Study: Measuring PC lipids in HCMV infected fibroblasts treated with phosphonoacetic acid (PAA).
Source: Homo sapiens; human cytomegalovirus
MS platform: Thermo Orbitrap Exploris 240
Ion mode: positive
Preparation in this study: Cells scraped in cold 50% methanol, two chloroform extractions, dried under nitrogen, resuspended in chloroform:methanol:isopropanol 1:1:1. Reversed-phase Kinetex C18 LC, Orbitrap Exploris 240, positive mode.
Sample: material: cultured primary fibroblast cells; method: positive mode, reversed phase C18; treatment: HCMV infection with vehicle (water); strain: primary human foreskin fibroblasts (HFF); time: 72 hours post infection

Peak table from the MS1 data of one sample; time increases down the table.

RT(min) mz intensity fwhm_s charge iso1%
16.67 564.4255 6.0e4 5 - -
16.69 510.0519 1.3e5 34 - -
16.69 468.0050 8.2e4 34 - -
16.69 560.4964 7.0e4 12 - -
16.69 545.4394 6.5e4 13 - -
16.72 546.4150 1.9e5 67 - -
16.72 724.5339 8.6e4 32 - -
16.72 661.6165 6.4e4 4 - -
16.74 907.2600 9.5e4 24 - -
16.74 738.5493 8.5e4 19 - -
16.74 498.2435 8.2e4 14 - -
16.74 576.2970 7.3e4 5 - -
16.74 699.2553 7.0e4 13 - -
16.76 438.3786 7.8e4 30 - -
16.76 520.4356 6.7e4 14 - -
16.76 304.2287 6.1e4 9 - -
16.77 240.2323 8.4e4 31 - -
16.79 517.4464 8.5e4 59 - -
16.79 804.6047 7.7e4 19 - -
16.79 536.1651 6.8e4 14 - -
16.79 209.0808 6.6e4 48 - -
16.80 362.9260 7.7e4 15 - -
16.80 485.4675 7.6e4 25 - -
16.80 815.5848 6.5e4 14 - -
16.82 593.5978 1.0e5 8 - -
16.82 489.3127 9.5e4 14 - -
16.82 680.7030 8.6e4 46 - -
16.82 556.2549 6.9e4 22 - -
16.84 221.1172 7.9e4 58 - -
16.85 533.4391 8.5e4 45 - -
16.85 712.4859 7.1e4 19 - -
16.85 562.2814 6.7e4 12 - -
16.85 779.5927 6.1e4 10 - -
16.87 562.4464 1.2e5 23 - -
16.87 216.1958 9.8e4 58 - -
16.87 447.3468 8.1e4 17 - -
16.87 422.3266 7.9e4 12 - -
16.88 444.4046 8.6e4 43 - -
16.88 592.4570 8.5e4 18 - -
16.88 600.4670 7.4e4 12 - -
